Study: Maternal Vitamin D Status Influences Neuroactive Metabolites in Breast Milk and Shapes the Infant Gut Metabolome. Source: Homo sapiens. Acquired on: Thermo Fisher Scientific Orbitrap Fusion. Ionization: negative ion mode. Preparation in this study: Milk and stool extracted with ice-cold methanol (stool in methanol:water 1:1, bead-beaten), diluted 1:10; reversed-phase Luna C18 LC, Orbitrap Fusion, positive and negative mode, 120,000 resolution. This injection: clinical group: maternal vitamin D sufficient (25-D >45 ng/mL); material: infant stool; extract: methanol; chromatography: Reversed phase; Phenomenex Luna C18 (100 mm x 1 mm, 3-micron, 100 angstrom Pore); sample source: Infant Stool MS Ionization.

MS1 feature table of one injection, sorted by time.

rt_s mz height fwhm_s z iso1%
251 321.0150 4.8e4 27 - -
251 361.1064 4.5e4 18 1 16
252 144.0666 5.8e4 6 - -
252 491.1936 2.3e4 14 - -
253 432.0291 2.5e4 22 - -
253 292.1038 4.1e4 19 1 17
253 114.9340 3.6e4 12 - -
254 145.0142 8.5e4 4 - -
256 441.0839 3.4e4 12 1 18
256 145.0506 3.2e4 8 - -
257 101.0243 2.8e4 5 - -
257 121.0294 3.9e4 8 - -
258 443.1359 6.1e4 13 1 18
259 129.0556 7.8e4 2 - -
259 315.0496 2.5e4 15 - -
259 196.0228 2.1e4 16 - -
259 358.0465 6.7e4 15 - -
259 101.0243 4.6e4 2 - -
259 313.0492 2.2e4 15 - -
260 512.1324 2.0e4 13 1 21
260 227.9604 4.4e4 21 - -
260 114.9340 3.7e4 18 - -
260 312.0949 2.0e4 17 - -
260 155.0098 4.6e4 5 - -
261 117.0192 5.8e4 8 - -
261 152.0231 3.9e4 18 - -
262 280.0687 6.7e4 13 - -
262 272.9579 4.9e4 24 - -
264 101.0243 1.2e5 5 - -
265 116.0353 2.0e4 51 - -
266 341.9535 3.0e4 18 - -
266 135.0312 2.2e4 6 - -
266 458.0628 2.6e4 14 - -
267 118.9985 2.9e4 30 - -
268 257.0780 5.6e4 23 - -
268 250.9515 3.6e4 19 - -
268 121.0294 4.1e4 5 - -
268 460.1149 2.9e4 15 1 26
269 318.0511 3.4e4 12 1 13
269 145.0505 3.1e4 5 - -
269 296.9562 2.6e4 18 - -
270 330.0279 2.3e4 15 - -
270 375.0255 5.7e4 18 - -
272 313.9591 2.5e4 18 - -
272 117.0192 1.3e5 5 - -
272 297.0475 2.2e4 17 1 14
273 146.0175 9.2e4 13 - -
273 145.9307 6.8e4 14 - -
273 147.0298 6.6e4 13 - -
274 352.8532 2.4e4 17 - -
275 343.9468 1.0e5 15 - -
275 191.0197 7.6e4 31 - -
276 244.9393 9.6e4 17 - -
276 258.1460 2.4e4 20 1 16
276 131.0713 4.1e4 56 - -
276 200.9498 3.4e4 21 - -
278 344.9547 2.4e4 14 - -
278 121.0294 4.1e4 6 - -
279 170.0458 3.4e4 5 - -
279 114.9340 3.2e4 8 - -
280 118.0226 8.3e4 4 - -
280 112.9855 3.3e4 7 - -
281 170.0458 4.7e4 2 - -
281 286.9734 2.4e4 12 - -
282 287.9816 9.7e4 24 1 6
282 386.9892 5.2e4 13 - -
282 316.9599 4.9e4 17 - -
282 285.0228 3.1e4 13 - -
282 288.9608 2.2e4 3 - -
283 170.0458 5.3e4 3 1 11
284 158.0823 1.2e5 31 - -
284 145.0505 3.3e4 6 - -
285 144.0666 8.6e4 19 - -
285 112.9855 3.0e4 4 - -
286 121.0294 4.0e4 7 - -
286 170.0459 5.7e4 5 - -
286 117.9284 7.0e4 2 - -
286 196.0285 2.6e4 9 - -
287 121.0294 3.8e4 7 - -
288 190.0606 2.5e4 22 - -
288 101.0243 1.3e5 8 - -
289 355.9473 4.8e4 14 1 10
289 196.0285 2.3e4 10 - -
291 170.0459 5.4e4 4 - -
291 360.0021 2.6e4 24 - -
293 605.1931 2.5e4 32 - -
293 257.0280 1.0e5 28 1 11
293 358.9942 9.9e4 25 1 8
293 144.0666 8.1e4 5 - -
293 288.9609 5.2e4 12 - -
293 406.9916 2.2e4 23 - -
294 114.9341 3.4e4 12 - -
294 199.9419 2.5e4 40 - -
294 361.9575 2.4e4 30 - -
294 285.9621 4.5e4 29 - -
295 408.9920 4.8e4 23 - -
297 101.0243 6.7e4 8 - -
297 175.0248 5.4e4 4 - -
299 115.0037 2.9e4 13 - -
300 121.0294 3.8e4 8 - -
301 170.0459 3.8e4 9 - -
301 115.0037 3.3e4 5 - -
301 112.9855 3.0e4 17 - -
301 576.9216 2.6e4 23 1 22
302 121.0294 4.0e4 6 - -
302 260.9340 3.2e4 32 - -
303 114.9340 3.3e4 4 - -
303 145.0506 3.2e4 13 - -
303 117.0216 3.5e4 9 - -
304 117.9284 7.3e4 21 - -
304 257.9474 2.0e4 42 - -
306 202.0712 2.2e4 4 - -
306 101.0243 3.6e4 2 - -
306 290.9656 3.6e4 32 - -
306 114.9340 3.1e4 3 - -
306 112.9855 3.0e4 4 - -
307 551.2044 3.6e4 25 - -
308 115.0036 3.1e4 16 - -
308 287.8666 4.5e4 36 - -
310 158.0823 1.1e5 3 - -
310 288.9608 3.5e4 6 - -
310 157.0142 8.5e4 8 - -
311 114.9340 3.4e4 3 - -
312 112.9855 3.0e4 2 - -
312 172.9542 2.4e4 30 - -
313 345.9624 2.8e4 20 1 9
313 145.0506 3.1e4 10 - -
313 118.0226 1.1e5 3 - -
313 157.0143 9.5e4 4 - -
316 118.0226 9.8e4 7 - -
316 157.0143 9.2e4 5 1 7
316 128.0353 4.8e4 7 - -
316 158.0823 1.3e5 6 - -
317 129.0557 8.4e4 58 - -
317 121.0294 4.5e4 14 - -
317 112.9855 3.7e4 7 - -
317 145.0142 9.3e4 19 - -
319 145.0142 9.3e4 4 - -
319 147.0298 8.3e4 5 - -
319 522.1698 3.7e4 38 - -
320 533.1724 2.9e4 57 - -
321 533.2465 2.6e4 33 - -
321 233.9468 2.3e4 31 - -
321 157.0142 8.8e4 3 - -
321 378.8689 2.7e4 26 - -
321 274.9501 2.5e4 28 - -
322 147.0299 9.2e4 6 1 7
323 151.0261 3.4e4 36 - -
323 157.0143 8.1e4 12 - -
324 207.9311 8.2e4 14 - -
324 114.9340 3.7e4 14 - -
325 145.9308 8.3e4 13 - -
326 128.0353 4.4e4 16 - -
326 550.1104 3.0e4 40 - -
327 188.0564 1.1e5 12 - -
327 117.9286 8.8e4 6 - -
327 303.9522 7.1e4 40 - -
327 479.1832 7.0e4 36 - -
327 121.0294 4.3e4 4 - -
327 174.0772 2.1e4 28 - -
327 129.0557 8.5e4 5 - -
328 130.0509 4.2e4 27 - -
328 145.0506 3.6e4 12 - -
328 185.0819 2.6e4 299 - -
328 247.9625 2.9e4 20 - -
328 147.0299 8.0e4 16 - -
328 273.9419 2.5e4 24 - -
329 129.0557 8.7e4 11 - -
331 432.1742 9.7e4 35 1 18
331 145.0506 3.3e4 5 - -
331 158.0823 1.3e5 3 - -
332 117.9286 8.2e4 4 - -
334 117.9286 8.6e4 3 - -
334 147.0662 2.7e4 24 - -
335 145.0506 3.9e4 2 - -
335 112.9855 3.8e4 5 - -
335 480.1757 3.4e4 30 1 21
336 117.9286 8.4e4 14 - -
337 158.0823 1.3e5 7 - -
337 112.9855 4.0e4 8 - -
339 121.0294 4.4e4 11 - -
340 145.9308 1.0e5 16 - -
340 224.0234 5.1e4 22 - -
340 128.0353 3.6e4 6 1 7
340 207.9311 1.1e5 18 - -
340 114.9340 3.9e4 38 - -
341 158.0823 1.3e5 11 - -
341 115.0400 2.5e4 12 - -
342 202.0715 2.1e4 5 - -
343 145.0506 3.4e4 10 - -
344 128.0353 3.6e4 6 - -
344 144.9233 2.7e4 150 - -
345 118.9268 2.4e4 37 - -
346 144.0666 6.0e4 22 - -
347 207.9311 1.2e5 16 - -
347 495.1832 4.3e4 41 - -
349 145.9308 1.1e5 9 - -
349 351.5469 1.0e5 90 - -
350 146.9386 6.5e4 40 - -
350 115.0400 2.6e4 21 - -
351 129.0557 8.8e4 18 - -
351 144.0666 6.0e4 6 - -
352 128.0353 3.6e4 5 - -
352 162.8935 2.0e4 169 - -
353 133.0506 5.0e4 5 - -
353 231.8948 2.9e4 161 - -
353 534.1135 2.1e4 46 - -
354 144.0666 6.1e4 2 - -
354 145.0506 3.8e4 9 - -
354 121.0294 4.6e4 26 - -
355 158.0823 1.4e5 5 - -
355 117.9286 8.5e4 11 - -
355 133.0506 6.1e4 3 - -
355 131.0713 4.5e4 22 - -
355 128.0353 3.2e4 3 - -
355 352.0485 2.4e4 81 - -
356 112.9855 3.8e4 13 - -
356 145.0506 3.7e4 2 - -
358 145.9308 1.1e5 7 - -
359 188.9129 2.8e4 192 - -
359 112.9855 4.0e4 10 - -
360 158.0823 1.3e5 5 - -
360 146.9386 6.5e4 11 - -
361 133.0506 1.0e5 7 1 7
361 151.0261 2.9e4 32 - -
362 129.0557 9.6e4 4 - -
362 177.0405 3.1e4 251 - -
362 103.0400 2.2e4 26 - -
363 144.0666 5.8e4 8 - -
363 131.0713 4.2e4 6 - -
363 133.0506 9.8e4 1 - -
364 207.9312 1.2e5 11 - -
364 117.9286 8.6e4 6 - -
364 261.8510 6.1e4 167 - -
364 192.9288 2.2e4 75 - -
365 133.0506 1.0e5 3 - -
367 145.0506 3.7e4 11 - -
367 145.0142 3.2e4 4 - -
369 144.0666 5.5e4 6 - -
369 131.0713 4.2e4 9 1 7
370 309.8562 2.7e4 168 - -
370 117.9286 7.9e4 3 - -
370 146.9386 6.7e4 4 - -
370 145.0506 4.1e4 3 - -
371 129.0557 9.0e4 8 - -
373 117.9286 8.3e4 7 - -
373 125.0356 4.8e4 5 - -
373 121.0294 4.2e4 7 - -
374 145.0506 3.4e4 4 - -
374 114.9340 3.3e4 2 - -
375 207.9311 1.1e5 5 - -
375 133.0506 6.6e4 2 - -
376 129.0557 8.7e4 6 - -
376 112.9855 4.4e4 12 - -
377 131.0713 3.9e4 4 - -
377 146.9386 6.6e4 19 - -
377 133.0506 6.0e4 5 - -
377 228.0514 5.8e4 30 - -
377 145.0142 2.7e4 42 - -
378 121.0294 4.4e4 5 - -
379 207.9311 1.2e5 7 - -
380 145.9308 1.1e5 14 - -
380 145.0506 3.5e4 7 - -
380 131.0713 3.8e4 4 - -
381 246.0620 1.4e5 33 - -
381 161.0456 3.7e4 38 - -
382 322.8976 3.9e4 186 - -
382 114.9340 3.6e4 11 - -
382 218.1034 2.2e4 22 - -
382 233.9308 4.6e4 185 - -
382 115.0400 2.7e4 29 - -
382 115.9206 2.4e4 20 - -
383 145.9308 1.2e5 16 - -
383 125.0356 1.1e5 3 1 6
383 117.9286 8.0e4 19 - -
383 144.0666 6.3e4 12 - -
383 158.0823 1.3e5 10 - -
383 129.0557 8.9e4 4 - -
383 236.9295 3.1e4 186 - -
384 133.0506 3.0e4 2 - -
385 125.0356 1.0e5 2 - -
385 207.9311 1.1e5 4 - -
386 103.0400 3.1e4 21 - -
386 125.0356 1.1e5 2 - -
387 145.0506 4.7e4 7 - -
387 121.0294 4.3e4 8 - -
387 131.0713 4.3e4 5 1 8
387 128.0353 2.9e4 45 - -
388 103.0400 3.7e4 3 - -
389 125.0356 1.1e5 5 - -
390 114.9340 3.3e4 6 - -
391 202.0714 2.2e4 4 - -
392 146.9386 5.9e4 2 1 4
394 158.0823 1.4e5 4 - -
394 144.0666 6.3e4 5 - -
394 103.0400 4.5e4 6 1 7
394 114.9340 3.3e4 2 - -
394 218.0670 3.0e4 27 - -
396 145.0506 5.5e4 8 - -
396 227.0674 3.3e4 25 - -
396 273.0730 4.3e4 28 1 14
396 131.0713 4.2e4 8 - -
397 232.9027 5.1e4 203 - -
397 145.0506 6.5e4 4 - -
399 103.0400 5.3e4 8 - -
399 121.0294 4.6e4 7 - -
400 187.1088 5.6e4 29 1 10
400 115.0400 2.5e4 6 - -
401 112.9855 4.2e4 30 - -
401 202.0714 2.1e4 12 - -
403 129.0557 9.3e4 3 - -
403 247.9625 2.2e4 31 - -
404 115.9206 2.5e4 42 - -
404 123.9464 2.2e4 95 - -
404 121.0294 5.1e4 3 - -
405 158.0825 1.1e5 4 - -
405 103.0400 4.6e4 4 - -
405 131.0713 4.0e4 10 - -
405 192.9288 2.1e4 76 - -
406 144.0666 7.4e4 5 - -
407 145.9308 1.1e5 8 - -
407 257.0780 1.1e5 26 - -
407 207.9312 1.1e5 24 1 4
408 121.0294 4.1e4 2 - -
411 117.0192 1.3e5 2 - -
413 158.0823 1.3e5 13 - -
413 131.0713 4.0e4 12 - -
413 103.0400 3.3e4 7 - -
414 144.0666 8.9e4 8 - -
414 115.0400 2.7e4 20 - -
414 129.0557 9.6e4 5 - -
414 121.0294 4.5e4 6 - -
415 117.0192 1.3e5 8 - -
416 162.9824 2.8e4 313 - -
417 114.9340 3.0e4 12 - -
417 207.9312 1.2e5 9 - -
418 142.0509 2.4e4 23 - -
419 129.0557 9.0e4 6 - -
419 292.1038 1.2e5 31 - -
419 144.0666 8.6e4 14 - -
419 117.9286 6.8e4 11 - -
420 112.9855 3.3e4 2 - -
420 145.9308 1.1e5 5 - -
421 131.0713 3.8e4 3 - -
422 112.9855 3.7e4 2 - -
423 158.0825 1.2e5 3 - -
424 129.0557 8.5e4 4 - -
424 115.0400 2.5e4 34 - -
425 145.0506 4.2e4 8 - -
425 112.9855 3.6e4 2 - -
425 332.9915 3.2e4 28 - -
426 114.9340 2.9e4 6 - -
427 112.9855 3.9e4 6 - -
429 121.0294 4.4e4 24 - -
429 117.0192 1.0e5 2 - -
429 129.0557 8.9e4 6 - -
429 331.9834 4.2e4 28 - -
429 162.9824 3.0e4 26 - -
429 114.9340 2.6e4 12 - -
429 142.0509 2.1e4 27 - -
432 145.0506 3.9e4 3 - -
433 207.9312 1.2e5 22 - -
433 145.9308 1.0e5 10 - -
433 202.0847 2.0e4 9 - -
434 117.0192 9.9e4 3 - -
435 129.0557 9.0e4 8 - -
435 144.0666 7.0e4 4 - -
435 131.0713 4.3e4 7 - -
435 117.0556 2.1e4 21 - -
435 123.9464 2.2e4 46 - -
438 117.0192 1.0e5 6 - -
438 144.0666 6.7e4 15 - -
439 112.9855 3.9e4 18 - -
440 170.0459 2.5e4 23 1 11
441 145.9308 1.0e5 4 - -
441 145.0506 6.1e4 3 - -
442 121.0294 4.4e4 5 - -
442 131.0713 4.0e4 3 - -
443 145.0506 7.1e4 2 - -
444 117.0192 9.5e4 7 - -
444 129.0557 8.9e4 9 - -
444 131.0713 4.0e4 3 - -
445 114.9340 2.7e4 28 - -
446 145.0506 8.4e4 3 - -
446 202.0709 2.4e4 3 - -
447 145.9308 1.1e5 5 1 3
448 145.0506 8.6e4 5 - -
449 158.0823 1.3e5 8 - -
449 121.0294 4.8e4 7 - -
449 131.0713 3.9e4 6 - -
450 129.0557 8.7e4 4 - -
450 117.0192 9.1e4 4 - -
450 112.9855 3.6e4 2 - -
452 144.0666 5.9e4 5 - -
452 121.0294 4.4e4 8 - -
453 145.9308 1.1e5 3 - -
453 202.0712 2.0e4 3 - -
454 129.0557 8.8e4 5 - -
454 145.0506 8.3e4 4 - -
455 131.0713 3.9e4 4 - -
